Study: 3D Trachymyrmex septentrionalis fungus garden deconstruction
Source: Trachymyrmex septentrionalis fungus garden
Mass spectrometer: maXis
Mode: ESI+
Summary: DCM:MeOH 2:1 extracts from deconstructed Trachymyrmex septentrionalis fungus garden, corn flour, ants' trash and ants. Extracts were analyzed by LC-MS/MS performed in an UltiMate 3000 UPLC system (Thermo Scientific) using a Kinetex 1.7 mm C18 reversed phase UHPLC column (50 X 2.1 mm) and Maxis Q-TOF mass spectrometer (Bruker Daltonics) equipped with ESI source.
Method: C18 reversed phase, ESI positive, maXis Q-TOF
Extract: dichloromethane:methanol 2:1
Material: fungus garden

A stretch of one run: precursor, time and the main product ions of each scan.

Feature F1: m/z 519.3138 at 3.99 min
mz;I(rel)
261.1279;2.6
319.1353;68.2
320.1395;6.8
443.2986;1.8
461.3060;2.6
483.2906;18.7
484.3044;5.5
501.3033;41.2
502.3095;9.6
519.3135;100.0

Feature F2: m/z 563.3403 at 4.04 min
mz;I(rel)
305.1628;4.3
363.1633;42.9
364.1621;4.7
365.1738;2.6
505.3279;8.4
527.3184;15.3
545.3273;38.1
546.3320;12.2
547.3286;3.9
563.3402;100.0

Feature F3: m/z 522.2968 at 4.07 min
mz;I(rel)
127.0355;5.9
144.0476;4.2
185.0981;100.0
186.1010;14.8
229.0890;10.4
230.0966;6.0
319.1390;6.4
419.2298;9.1
478.3120;4.6
519.3134;8.3

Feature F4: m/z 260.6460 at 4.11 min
mz;I(rel)
107.0509;19.4
121.0650;17.8
126.0251;36.2
127.0330;21.9
170.0755;45.1
177.1268;44.6
185.0977;100.0
186.1042;27.5
229.0875;28.1
235.1329;65.5

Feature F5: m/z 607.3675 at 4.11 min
mz;I(rel)
125.0932;6.0
140.0670;7.0
211.0498;6.5
286.1021;6.2
383.1726;7.4
406.1688;6.4
407.1907;40.5
451.2720;9.3
589.3589;11.4
607.3642;100.0

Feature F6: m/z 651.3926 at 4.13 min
mz;I(rel)
268.0988;5.5
296.0870;2.4
451.2166;17.5
452.2149;2.2
593.4000;2.2
615.3752;3.2
616.3854;2.3
633.3795;18.1
634.3847;7.0
651.3924;100.0

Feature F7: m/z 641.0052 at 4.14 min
mz;I(rel)
152.0311;19.4
167.0846;21.1
185.1702;33.2
229.1182;29.5
330.0743;28.4
461.0908;24.3
479.1969;23.8
511.2551;27.2
602.0205;100.0
641.0026;23.6

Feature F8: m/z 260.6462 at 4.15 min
mz;I(rel)
107.0496;24.2
126.0250;33.6
127.0317;20.7
170.0761;27.6
177.1269;29.6
185.0986;100.0
186.1030;20.4
189.1257;8.3
229.0859;19.8
235.1333;31.6

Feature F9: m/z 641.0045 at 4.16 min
mz;I(rel)
202.0455;17.5
236.0065;16.4
330.0753;41.0
367.1868;19.1
511.2405;69.7
602.0281;100.0
602.9691;16.0
607.2763;18.2
622.0327;31.0
639.3095;15.9

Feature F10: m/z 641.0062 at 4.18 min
mz;I(rel)
120.0836;13.8
140.0706;19.1
313.0366;15.4
330.0757;19.4
602.0178;100.0
603.0212;30.5
622.2742;13.5
638.4198;15.8
639.2872;13.8
641.0060;17.7

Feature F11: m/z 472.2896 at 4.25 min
mz;I(rel)
101.0265;12.9
102.0963;9.6
123.1153;20.9
145.0526;10.7
159.0677;33.4
216.1235;100.0
258.1705;74.9
259.1715;10.3
275.1099;17.3
457.2736;17.8

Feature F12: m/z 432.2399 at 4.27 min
mz;I(rel)
95.0542;21.1
149.0978;19.5
198.1870;26.5
209.1146;22.9
231.0836;21.7
242.1215;34.6
275.1097;16.7
293.2158;28.0
413.2519;100.0
414.2533;21.2

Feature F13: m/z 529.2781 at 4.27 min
mz;I(rel)
103.0959;11.4
118.9477;7.7
200.0831;7.9
202.1090;10.4
228.1273;9.0
324.1485;7.6
341.2105;7.6
403.2115;69.7
404.2061;9.0
529.2756;100.0

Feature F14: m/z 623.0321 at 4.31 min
mz;I(rel)
331.9532;12.0
393.9709;23.3
413.9772;14.8
415.9729;14.5
455.9872;18.5
475.9933;24.9
477.9894;37.2
540.0061;100.0
558.0163;34.8
623.0328;92.0

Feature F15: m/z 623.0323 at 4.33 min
mz;I(rel)
393.9700;21.2
413.9767;15.5
415.9725;13.4
455.9871;20.7
475.9931;23.8
477.9897;36.8
540.0057;100.0
541.0082;12.0
558.0179;33.6
623.0323;93.8

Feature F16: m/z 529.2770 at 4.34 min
mz;I(rel)
215.0199;3.3
231.1433;2.2
354.2661;2.5
403.2064;42.1
404.2113;7.5
511.2547;2.5
523.1976;2.7
527.2666;3.9
527.3553;4.0
529.2756;100.0

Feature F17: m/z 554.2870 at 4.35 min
mz;I(rel)
95.0614;17.2
127.0363;5.1
153.1266;6.8
154.1332;16.4
168.1158;5.3
197.1151;6.8
198.1235;100.0
199.1224;9.1
212.1035;8.9
261.0583;4.4

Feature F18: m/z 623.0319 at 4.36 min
mz;I(rel)
331.9531;11.1
393.9705;21.4
413.9754;14.8
415.9725;13.9
455.9876;19.8
475.9940;20.7
477.9892;37.1
540.0062;98.7
558.0168;33.8
623.0325;100.0

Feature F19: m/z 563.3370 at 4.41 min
mz;I(rel)
184.0698;4.6
222.0251;6.4
252.0685;4.1
305.1606;4.8
363.1652;31.0
407.1875;12.7
505.3266;4.8
545.3312;21.3
546.2767;3.9
563.3407;100.0

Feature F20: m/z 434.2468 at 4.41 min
mz;I(rel)
127.0344;13.8
201.1253;10.9
219.0578;13.0
275.1216;40.8
276.1207;11.5
304.1794;13.0
331.1830;100.0
332.1795;15.1
390.2591;60.3
391.2608;23.4

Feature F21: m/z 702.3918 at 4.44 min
mz;I(rel)
136.0778;11.7
166.0512;11.8
198.1246;8.8
220.0984;15.4
229.0699;8.5
622.0155;12.6
644.0161;100.0
645.0213;9.4
699.3940;14.6
700.3907;13.2

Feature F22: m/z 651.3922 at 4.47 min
mz;I(rel)
120.0839;5.9
213.1210;9.2
222.0890;5.4
325.0432;5.2
375.1769;4.4
451.2166;9.6
633.3771;10.1
634.3889;4.6
649.3484;5.5
651.3908;100.0

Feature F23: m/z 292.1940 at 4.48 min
mz;I(rel)
102.0959;7.7
123.1142;19.1
145.0545;17.5
147.1185;9.4
149.0946;7.9
202.1078;100.0
203.1100;13.3
216.1210;10.3
227.1343;13.9
245.1572;12.6

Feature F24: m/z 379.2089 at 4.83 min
mz;I(rel)
145.0513;10.7
152.0716;5.9
202.1037;7.5
234.0848;7.5
247.0942;100.0
248.0975;13.2
261.1108;14.5
279.1180;42.1
280.1200;8.3
379.2095;25.0

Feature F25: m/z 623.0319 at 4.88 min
mz;I(rel)
331.9542;12.5
393.9700;24.4
413.9762;16.2
455.9863;21.2
475.9941;25.0
477.9887;42.2
540.0062;100.0
541.0109;13.0
558.0175;34.3
623.0320;94.4

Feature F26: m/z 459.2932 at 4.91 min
mz;I(rel)
107.0878;7.3
157.1036;5.1
175.1095;5.0
189.0909;8.2
275.1097;95.9
276.1148;10.0
283.1661;5.0
441.2845;100.0
442.2865;19.8
459.2903;58.8

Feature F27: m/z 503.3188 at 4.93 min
mz;I(rel)
261.1319;14.1
319.1365;100.0
320.1385;13.0
321.1433;2.4
427.3011;2.9
445.3150;3.4
485.3062;75.7
486.3107;22.3
487.3134;4.4
503.3183;79.0

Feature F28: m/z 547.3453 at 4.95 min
mz;I(rel)
224.0368;10.7
252.0324;2.8
305.1588;4.6
363.1624;56.4
364.1645;11.5
471.3299;3.9
489.3417;4.7
529.3347;57.5
530.3401;15.5
547.3448;100.0

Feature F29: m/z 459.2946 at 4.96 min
mz;I(rel)
168.0640;5.6
175.1050;5.2
186.0781;10.6
275.1105;100.0
276.1143;18.0
383.2713;9.4
401.2815;5.3
441.2814;59.3
442.2852;23.6
459.2906;57.8

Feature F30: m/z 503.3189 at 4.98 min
mz;I(rel)
261.1293;8.2
276.3319;3.2
319.1355;100.0
320.1405;8.9
427.2995;8.0
445.3139;5.5
485.3063;76.9
486.3119;13.3
487.3130;3.0
503.3189;79.8

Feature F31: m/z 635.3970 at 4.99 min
mz;I(rel)
451.2149;9.7
452.2249;2.7
559.3859;1.6
577.3937;2.9
578.3896;1.0
617.3851;25.5
618.3915;8.8
619.4080;1.3
633.3766;0.9
635.3974;100.0

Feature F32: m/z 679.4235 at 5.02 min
mz;I(rel)
103.0422;1.4
335.2225;1.1
349.2017;1.4
365.1622;1.4
495.2388;6.9
621.4236;1.7
661.4155;13.1
662.4188;3.9
663.4050;1.1
679.4246;100.0

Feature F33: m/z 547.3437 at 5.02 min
mz;I(rel)
120.0784;4.3
219.1392;4.4
305.1690;4.7
363.1616;50.2
364.1703;17.8
489.3398;5.2
529.3353;66.4
530.3371;16.8
545.2699;7.9
547.3455;100.0

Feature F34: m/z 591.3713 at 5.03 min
mz;I(rel)
239.1490;2.5
285.1440;4.0
349.1880;2.8
407.1485;1.8
407.1885;20.3
533.3719;3.4
573.3615;45.1
574.3601;13.1
575.3723;2.6
591.3705;100.0

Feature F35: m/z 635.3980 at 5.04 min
mz;I(rel)
393.2009;0.7
451.2137;10.1
452.2144;1.4
559.3857;1.1
577.3938;2.4
578.3957;1.5
617.3860;24.5
618.3885;6.3
619.3954;1.0
635.3980;100.0

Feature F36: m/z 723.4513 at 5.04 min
mz;I(rel)
177.1126;1.6
363.1457;1.6
365.2320;1.4
379.2107;2.5
381.2015;1.5
539.2748;2.8
665.4533;1.6
705.4401;9.3
706.4456;3.7
723.4519;100.0

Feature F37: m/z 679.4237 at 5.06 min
mz;I(rel)
103.0414;1.0
437.2335;0.7
495.2363;4.8
603.4113;0.7
621.4232;2.7
622.4177;0.8
661.4140;16.2
662.4153;6.2
663.4166;1.3
679.4235;100.0

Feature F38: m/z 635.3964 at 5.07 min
mz;I(rel)
133.0847;3.2
200.1398;1.7
371.2186;2.1
375.2243;2.1
451.2145;10.0
577.3915;3.4
617.3853;18.8
618.3846;5.4
619.3891;2.7
635.3939;100.0

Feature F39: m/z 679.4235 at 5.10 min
mz;I(rel)
140.0676;8.3
166.0916;4.4
281.0581;5.6
333.1959;4.6
335.2207;4.5
371.1795;4.8
385.2089;4.5
661.4195;18.3
662.4119;7.8
679.4230;100.0

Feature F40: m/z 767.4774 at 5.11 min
mz;I(rel)
120.0854;1.3
263.1256;1.2
387.1730;2.3
502.2658;1.5
583.2867;1.9
705.9877;1.5
749.4662;8.9
750.3463;1.3
750.4789;2.9
767.4791;100.0

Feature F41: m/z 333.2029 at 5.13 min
mz;I(rel)
135.1150;3.8
145.0505;5.0
189.0437;3.3
202.1159;6.0
203.1089;3.7
233.0954;3.4
234.0835;4.1
315.1573;3.7
331.1572;3.6
333.2015;100.0

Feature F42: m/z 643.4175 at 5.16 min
mz;I(rel)
206.1063;1.7
330.1802;2.5
331.1903;4.4
333.2025;100.0
334.2072;21.0
335.2177;13.9
336.2198;2.7
385.1950;1.8
602.0259;1.7
603.0217;2.6

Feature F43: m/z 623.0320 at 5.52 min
mz;I(rel)
331.9543;12.4
393.9695;20.4
413.9754;15.0
415.9734;11.2
455.9888;19.5
475.9925;18.9
477.9880;37.6
540.0070;94.7
558.0168;28.9
623.0323;100.0

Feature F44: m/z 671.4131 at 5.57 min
mz;I(rel)
313.1806;8.5
331.1860;76.9
332.1909;17.5
333.2032;6.2
335.2163;11.9
345.2019;4.5
357.1979;2.7
363.2119;100.0
364.2168;16.0
365.2216;2.0

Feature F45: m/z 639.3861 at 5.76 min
mz;I(rel)
329.1690;2.1
331.1873;100.0
332.1905;17.1
333.2017;10.9
334.2054;1.7

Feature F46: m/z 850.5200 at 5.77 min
mz;I(rel)
146.9835;34.0
164.9931;6.8
337.2743;31.5
359.2546;5.5
483.2488;92.7
484.2496;26.3
485.2566;5.5
542.3196;100.0
543.3197;19.5
544.3115;6.2

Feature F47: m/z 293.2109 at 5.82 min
mz;I(rel)
102.0936;7.7
107.0506;35.3
133.1005;8.0
161.0943;7.8
202.1080;7.7
217.1634;8.3
233.1562;9.4
249.1843;90.5
250.1877;37.8
293.2090;100.0

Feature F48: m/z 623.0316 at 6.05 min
mz;I(rel)
393.9692;18.3
413.9768;13.4
415.9710;10.9
455.9891;17.6
475.9923;18.9
477.9884;35.1
540.0062;96.0
541.0075;11.9
558.0168;30.4
623.0316;100.0

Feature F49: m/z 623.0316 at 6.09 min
mz;I(rel)
331.9518;12.9
393.9678;24.4
413.9757;17.9
415.9724;14.9
455.9857;21.1
475.9918;23.5
477.9894;41.1
540.0049;100.0
558.0154;38.6
623.0327;96.6

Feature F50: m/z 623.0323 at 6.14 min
mz;I(rel)
393.9693;23.5
413.9750;13.4
415.9712;16.0
455.9869;16.5
475.9935;22.3
477.9885;39.7
540.0062;95.8
541.0100;11.5
558.0157;31.2
623.0312;100.0

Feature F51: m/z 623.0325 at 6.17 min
mz;I(rel)
393.9698;19.6
413.9771;13.0
415.9720;15.6
455.9871;18.0
475.9927;22.1
477.9890;34.6
540.0056;100.0
541.0085;11.9
558.0156;30.1
623.0316;97.0

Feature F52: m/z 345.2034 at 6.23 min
mz;I(rel)
102.0956;15.9
123.1179;8.7
145.0482;13.4
173.1287;5.0
202.1124;8.6
203.1876;5.9
246.1485;5.8
273.0941;5.6
311.2976;10.2
345.2010;100.0

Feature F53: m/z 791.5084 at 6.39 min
mz;I(rel)
103.0385;5.6
133.0859;9.7
147.0715;5.6
177.1145;5.4
317.2086;21.6
371.2184;11.0
495.2719;5.6
497.2859;100.0
498.2904;24.8
499.2993;8.6

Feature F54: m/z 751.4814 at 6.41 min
mz;I(rel)
151.1078;1.0
184.0727;1.2
317.2063;1.2
339.2874;1.4
460.3027;1.7
467.3242;0.9
583.2938;1.5
693.4713;2.3
694.4910;1.2
751.4814;100.0

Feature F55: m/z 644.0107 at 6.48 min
mz;I(rel)
164.1055;13.5
311.1062;9.7
319.2243;100.0
320.2284;16.3
349.1656;7.0
351.1610;28.5
351.2532;10.3
355.2269;7.4
464.3771;9.5
644.0128;11.0

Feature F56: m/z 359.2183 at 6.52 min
mz;I(rel)
95.0931;5.5
102.0923;15.7
111.0272;6.8
124.1239;5.9
126.0512;5.8
163.0445;6.1
234.2290;8.0
283.2653;11.0
311.2917;8.5
359.2202;100.0

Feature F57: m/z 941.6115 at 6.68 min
mz;I(rel)
325.2112;5.8
326.2253;2.6
465.2938;4.4
466.2980;2.0
467.3125;100.0
468.3168;30.1
469.3203;5.2
497.2866;61.6
498.2882;24.5
499.2939;2.8

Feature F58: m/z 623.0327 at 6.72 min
mz;I(rel)
393.9688;20.7
413.9769;13.7
415.9696;13.8
455.9841;18.8
475.9911;17.9
477.9878;37.3
540.0027;95.3
541.0052;11.7
558.0152;31.9
623.0294;100.0

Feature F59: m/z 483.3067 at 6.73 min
mz;I(rel)
163.0736;50.2
283.1641;21.0
301.1404;11.8
309.2147;19.4
423.2508;59.1
424.2539;20.8
437.3003;54.3
438.3069;13.2
465.2984;14.1
483.3062;100.0

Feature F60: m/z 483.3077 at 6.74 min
mz;I(rel)
163.0734;61.7
283.1680;12.5
309.2169;18.2
325.2132;13.3
341.1740;12.5
423.2477;73.7
424.2529;16.2
437.3026;58.5
438.3015;14.5
483.3071;100.0

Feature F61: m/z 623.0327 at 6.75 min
mz;I(rel)
331.9532;13.9
393.9698;21.2
413.9769;13.9
415.9707;14.9
455.9860;19.4
475.9915;26.0
477.9879;36.2
540.0050;100.0
558.0164;31.4
623.0316;96.2

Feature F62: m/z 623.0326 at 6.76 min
mz;I(rel)
393.9705;21.9
413.9780;15.0
415.9710;13.6
455.9880;20.4
475.9926;23.3
477.9885;41.5
540.0056;97.8
541.0101;13.5
558.0154;35.1
623.0314;100.0

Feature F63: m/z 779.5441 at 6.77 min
mz;I(rel)
146.9808;5.4
184.0735;100.0
319.2274;18.8
320.2245;4.9
333.1944;6.2
337.2249;4.6
423.2520;6.0
467.3194;11.1
483.3051;32.6
484.3110;8.7

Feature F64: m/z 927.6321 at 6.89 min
mz;I(rel)
337.2729;3.4
453.2969;6.5
465.2942;8.3
466.3005;2.8
467.3120;100.0
468.3160;30.7
469.3189;6.7
479.2723;2.2
483.3051;10.1
484.3137;3.3

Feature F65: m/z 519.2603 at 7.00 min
mz;I(rel)
184.0731;2.0
251.0475;12.8
252.0527;2.5
307.1077;16.6
308.1127;5.1
332.2600;1.3
363.1700;14.8
364.1749;4.0
365.1824;1.6
519.2607;100.0

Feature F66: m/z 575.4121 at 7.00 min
mz;I(rel)
107.0907;3.5
121.1040;3.5
145.1025;3.7
251.0420;3.1
298.3408;4.1
307.1145;3.5
363.1786;5.2
364.3208;9.2
519.2637;17.9
575.4100;100.0

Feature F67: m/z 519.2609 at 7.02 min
mz;I(rel)
251.0457;9.3
252.0533;2.3
253.0482;1.6
307.1113;10.4
308.1101;4.6
363.1671;8.8
364.1743;4.3
365.1777;1.3
442.3097;1.4
519.2617;100.0

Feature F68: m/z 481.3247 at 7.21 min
mz;I(rel)
137.1347;4.2
163.1517;4.2
225.0503;5.1
355.2261;15.7
435.2981;4.4
463.3107;10.0
464.3164;4.1
465.3156;4.8
479.3100;4.4
481.3298;100.0

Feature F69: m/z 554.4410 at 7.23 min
mz;I(rel)
102.0929;6.3
115.0396;4.9
123.1155;8.1
283.2627;37.3
284.2645;5.1
299.1958;14.6
340.3205;100.0
341.3221;20.3
366.3345;4.7
554.4379;7.4

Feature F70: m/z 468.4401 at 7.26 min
mz;I(rel)
102.0928;12.3
123.1179;4.7
311.2937;78.2
312.2972;17.4
328.3195;13.3
329.3225;3.2
368.3510;100.0
369.3542;27.3
370.3595;3.2
468.4398;36.4

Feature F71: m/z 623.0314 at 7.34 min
mz;I(rel)
393.9705;24.0
413.9771;14.7
415.9689;13.3
455.9872;17.2
475.9928;22.5
477.9885;36.6
540.0062;100.0
541.0089;12.9
558.0158;36.2
623.0326;95.1

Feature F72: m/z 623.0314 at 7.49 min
mz;I(rel)
393.9694;23.4
413.9753;13.9
415.9733;16.0
455.9879;18.3
475.9944;18.3
477.9893;38.5
540.0057;100.0
541.0087;13.7
558.0148;34.1
623.0322;99.7

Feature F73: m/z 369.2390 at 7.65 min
mz;I(rel)
146.0561;5.6
152.1461;7.3
201.1237;5.5
203.1819;5.8
307.3200;10.2
323.3295;14.0
326.3370;5.9
327.0822;6.4
350.2038;5.5
369.2396;100.0

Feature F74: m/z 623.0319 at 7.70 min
mz;I(rel)
331.9543;10.3
393.9721;19.8
413.9759;15.4
415.9714;15.2
455.9865;16.7
475.9926;23.0
477.9887;36.0
540.0051;100.0
558.0178;33.6
623.0320;97.1

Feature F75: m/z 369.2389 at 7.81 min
mz;I(rel)
144.1789;15.7
199.2087;13.8
200.2383;100.0
201.2408;18.8
217.0235;13.4
256.3062;14.4
285.0185;15.1
326.3433;15.0
352.3600;14.0
352.3871;16.7

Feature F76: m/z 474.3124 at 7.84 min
mz;I(rel)
174.0339;2.1
250.0612;35.8
251.0668;3.7
306.1248;77.1
307.1296;10.0
362.1868;100.0
363.1916;16.7
364.1926;3.2
418.2465;13.5
419.2511;3.1

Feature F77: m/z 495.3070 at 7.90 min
mz;I(rel)
339.3191;11.2
355.1715;2.9
355.2244;38.3
356.2291;11.1
356.3468;4.5
373.2334;2.9
396.3802;15.0
463.2906;3.5
493.3235;2.8
495.3053;100.0

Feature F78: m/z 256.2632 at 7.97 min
mz;I(rel)
98.1000;11.9
105.0746;7.1
121.1012;5.7
186.1026;5.2
187.0835;5.7
225.2393;5.5
238.2516;21.9
239.2560;16.2
254.2071;7.4
256.2615;100.0

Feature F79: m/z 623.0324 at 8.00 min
mz;I(rel)
331.9537;12.4
393.9711;22.1
413.9748;13.3
415.9719;15.5
455.9881;18.0
475.9938;19.5
477.9910;37.0
540.0069;92.4
558.0162;30.0
623.0325;100.0

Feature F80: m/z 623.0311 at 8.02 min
mz;I(rel)
331.1855;12.8
393.9701;14.7
413.9769;13.0
415.9713;13.4
455.9849;20.1
475.9935;24.3
477.9896;38.8
540.0049;95.6
558.0173;32.3
623.0320;100.0

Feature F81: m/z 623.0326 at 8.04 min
mz;I(rel)
393.9684;20.9
413.9749;11.8
415.9696;13.2
455.9864;20.6
475.9938;21.2
477.9870;41.3
540.0047;100.0
541.0064;12.8
558.0167;30.3
623.0305;93.7

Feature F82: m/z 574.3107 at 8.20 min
mz;I(rel)
116.0178;100.0
259.1690;27.1
291.1118;24.1
299.0507;28.1
347.1772;48.3
361.1403;27.5
417.1972;24.5
445.1961;71.0
543.2686;64.6
544.2695;29.6

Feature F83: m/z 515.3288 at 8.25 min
mz;I(rel)
197.0345;16.5
256.2639;4.7
291.0786;49.6
292.0824;7.0
347.1396;89.6
348.1394;24.0
403.2033;100.0
404.2073;29.2
459.2624;16.8
460.2675;8.1

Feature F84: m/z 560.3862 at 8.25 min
mz;I(rel)
291.0783;9.7
347.1414;29.8
348.1382;3.3
403.2019;100.0
404.2105;15.9
405.2177;3.8
459.2634;34.1
460.2689;12.0
515.3281;18.8
516.3356;7.6

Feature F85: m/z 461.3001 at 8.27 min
mz;I(rel)
173.1335;7.0
184.0790;6.8
193.1639;6.0
206.0897;6.3
209.1880;7.4
339.2319;5.7
377.3224;7.2
440.4335;5.7
459.3747;7.5
461.3040;100.0

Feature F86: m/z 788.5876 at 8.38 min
mz;I(rel)
138.0932;12.9
156.1013;5.7
184.0734;100.0
185.0764;10.8
186.0804;6.0
273.2221;6.4
274.2516;5.3
290.2474;9.9
300.2888;9.5
308.2564;6.7

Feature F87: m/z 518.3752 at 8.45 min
mz;I(rel)
249.0678;9.0
305.1301;32.9
306.1335;6.8
361.1932;100.0
362.1934;23.1
363.1968;4.3
417.2526;30.7
418.2587;10.5
473.3171;11.6
474.3235;4.7

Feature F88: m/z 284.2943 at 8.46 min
mz;I(rel)
98.0970;3.8
109.1047;3.0
112.1142;3.2
182.1915;10.0
194.1894;3.0
240.2660;3.2
252.2726;3.5
266.2873;19.4
267.2907;8.6
284.2926;100.0

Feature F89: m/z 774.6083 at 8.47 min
mz;I(rel)
184.0739;44.1
259.2416;58.6
276.2682;100.0
277.2569;26.1
294.2786;12.4
300.2899;29.1
396.3507;12.3
558.5200;13.3
576.5344;25.6
577.5347;16.9

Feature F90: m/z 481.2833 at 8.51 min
mz;I(rel)
480.5489;17.5
481.2829;100.0
481.5516;5.8

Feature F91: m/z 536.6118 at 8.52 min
mz;I(rel)
265.0627;2.3
284.3301;2.2
321.1258;6.3
322.1277;1.5
377.1866;15.3
378.1904;4.4
433.2498;5.7
434.2547;2.2
489.3102;1.5
536.6115;100.0

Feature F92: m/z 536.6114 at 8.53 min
mz;I(rel)
265.0628;1.9
284.3307;2.9
321.1249;5.8
322.1287;1.4
377.1875;10.9
378.1909;2.9
433.2492;3.3
434.2549;1.0
534.5976;1.1
536.6121;100.0

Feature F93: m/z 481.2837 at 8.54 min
mz;I(rel)
228.2293;3.2
256.2953;9.2
257.3044;3.8
282.3132;3.5
284.3349;3.3
328.3536;9.9
356.3848;4.3
368.3474;3.6
382.3634;3.6
481.2821;100.0

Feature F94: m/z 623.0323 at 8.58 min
mz;I(rel)
331.9523;16.0
393.9696;17.5
413.9753;13.5
455.9863;18.2
475.9924;19.2
477.9896;38.1
540.0056;92.9
541.0070;13.0
558.0170;33.9
623.0316;100.0

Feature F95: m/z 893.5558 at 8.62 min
mz;I(rel)
259.1326;22.1
508.2582;45.4
525.2612;22.5
567.3079;34.4
582.3296;100.0
583.3317;37.7
599.3330;33.0
639.3942;26.6
745.4027;46.2
746.4047;40.2

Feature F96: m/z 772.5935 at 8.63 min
mz;I(rel)
184.0743;33.8
264.2676;16.8
275.2364;18.9
280.2644;32.1
290.2492;21.3
292.2636;100.0
300.2881;16.2
310.2706;28.9
574.5170;30.9
592.5295;18.8

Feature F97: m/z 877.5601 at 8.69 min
mz;I(rel)
259.1288;14.6
260.1366;13.2
344.1741;34.3
345.1793;13.4
362.1831;26.6
419.2547;100.0
420.2626;18.5
436.2576;14.3
566.3335;14.6
640.4014;20.4

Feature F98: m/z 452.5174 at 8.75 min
mz;I(rel)
200.2367;3.0
284.3295;5.4
300.3246;17.4
301.3264;2.9
332.3339;1.9
334.3466;14.6
335.3515;5.5
432.4130;1.8
433.4249;2.0
452.5169;100.0

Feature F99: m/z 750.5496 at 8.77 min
mz;I(rel)
184.0729;0.8
320.2583;1.3
496.3227;0.8
570.4785;0.6
750.5485;100.0

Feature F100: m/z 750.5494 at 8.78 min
mz;I(rel)
184.0719;0.9
320.2573;0.7
496.3237;0.8
750.5491;100.0

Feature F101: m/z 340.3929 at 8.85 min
mz;I(rel)
109.1028;1.5
136.1256;0.7
147.1207;0.8
163.1507;0.9
180.1801;0.7
221.1196;0.6
240.2386;1.0
338.2796;0.7
338.3403;7.5
340.3934;100.0

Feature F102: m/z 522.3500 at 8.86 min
mz;I(rel)
239.2354;48.9
251.0457;39.5
268.3004;69.2
270.3144;68.4
282.3191;45.9
285.3431;40.6
309.1110;53.8
364.1786;44.8
366.1794;42.5
520.5858;100.0

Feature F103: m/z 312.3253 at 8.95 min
mz;I(rel)
178.1341;3.7
188.1014;3.3
197.1008;3.4
215.1911;3.6
230.1402;3.0
294.3142;10.2
295.3091;3.4
296.3221;3.9
310.3076;4.8
312.3239;100.0

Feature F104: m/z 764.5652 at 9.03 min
mz;I(rel)
184.0763;2.5
334.2711;0.8
496.3305;1.0
575.4974;0.7
576.5166;1.9
584.4952;0.9
602.5161;0.7
690.4152;0.7
746.5481;1.0
764.5661;100.0

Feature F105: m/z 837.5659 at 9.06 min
mz;I(rel)
219.1770;8.1
305.1865;9.4
361.2528;11.5
567.4180;100.0
568.4250;37.0
600.4149;11.0
771.5712;17.6
772.5713;10.4
804.5670;13.8
837.5664;9.3

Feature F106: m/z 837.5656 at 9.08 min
mz;I(rel)
219.1738;25.0
429.3348;31.9
430.3351;29.0
567.4163;100.0
568.4218;45.5
575.5052;61.1
576.5013;25.8
601.4235;22.4
771.5580;19.9
804.5717;22.0

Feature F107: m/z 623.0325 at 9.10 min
mz;I(rel)
393.9703;23.5
413.9750;20.3
415.9698;14.5
455.9858;23.4
475.9946;22.4
477.9880;38.9
540.0054;100.0
541.0082;11.2
558.0148;31.7
623.0317;77.4

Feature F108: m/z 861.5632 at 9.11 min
mz;I(rel)
283.0172;38.0
711.4037;19.3
712.4026;16.1
759.5038;11.0
786.4738;9.1
787.4914;100.0
788.4929;62.7
789.4987;16.3
805.4948;8.3
861.5612;14.7

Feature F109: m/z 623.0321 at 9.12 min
mz;I(rel)
331.9548;14.6
393.9700;21.0
415.9735;17.3
455.9866;19.7
475.9917;23.6
477.9886;40.9
540.0062;100.0
541.0068;12.5
558.0173;33.6
623.0325;87.6

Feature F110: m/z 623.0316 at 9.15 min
mz;I(rel)
393.9711;18.8
413.9776;18.0
415.9713;16.7
455.9865;21.5
475.9924;21.8
477.9895;44.6
540.0058;99.5
541.0051;13.8
558.0156;30.6
623.0328;100.0

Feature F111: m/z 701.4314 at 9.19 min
mz;I(rel)
105.0779;0.9
135.1186;0.8
203.1786;0.9
245.2281;0.9
300.0611;0.9
600.4982;1.2
601.5073;1.2
698.5096;1.0
699.5341;1.1
701.4286;100.0

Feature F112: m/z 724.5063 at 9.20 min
mz;I(rel)
206.1886;68.8
511.2575;52.9
549.3165;47.2
567.3203;100.0
568.3237;44.8
605.3717;53.0
623.3808;85.9
624.3929;44.1
661.4425;59.1
679.4484;81.0

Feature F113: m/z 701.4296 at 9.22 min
mz;I(rel)
97.0893;4.2
109.1023;4.6
124.0904;4.1
134.0712;3.1
282.2766;3.3
285.0081;3.6
300.0635;2.9
317.2090;3.6
600.5076;3.5
701.4327;100.0

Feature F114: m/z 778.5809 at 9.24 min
mz;I(rel)
184.0721;1.9
778.5801;100.0

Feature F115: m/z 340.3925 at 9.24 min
mz;I(rel)
97.0859;2.1
205.0994;1.7
217.1178;1.7
252.2638;1.9
282.3184;2.2
291.1198;2.0
307.1631;1.8
320.3335;1.7
338.3431;21.6
340.3926;100.0

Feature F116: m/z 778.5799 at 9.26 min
mz;I(rel)
184.0740;6.2
219.1719;0.7
778.5806;100.0

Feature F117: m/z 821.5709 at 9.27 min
mz;I(rel)
221.1529;24.6
525.3356;74.1
526.3445;42.2
527.3559;36.8
543.3150;34.7
567.4212;100.0
568.4233;58.8
569.4282;23.8
599.4056;29.6
600.4153;27.8

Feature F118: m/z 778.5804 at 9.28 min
mz;I(rel)
184.0750;0.8
348.2831;0.7
496.3210;0.7
598.5191;0.8
778.5813;100.0
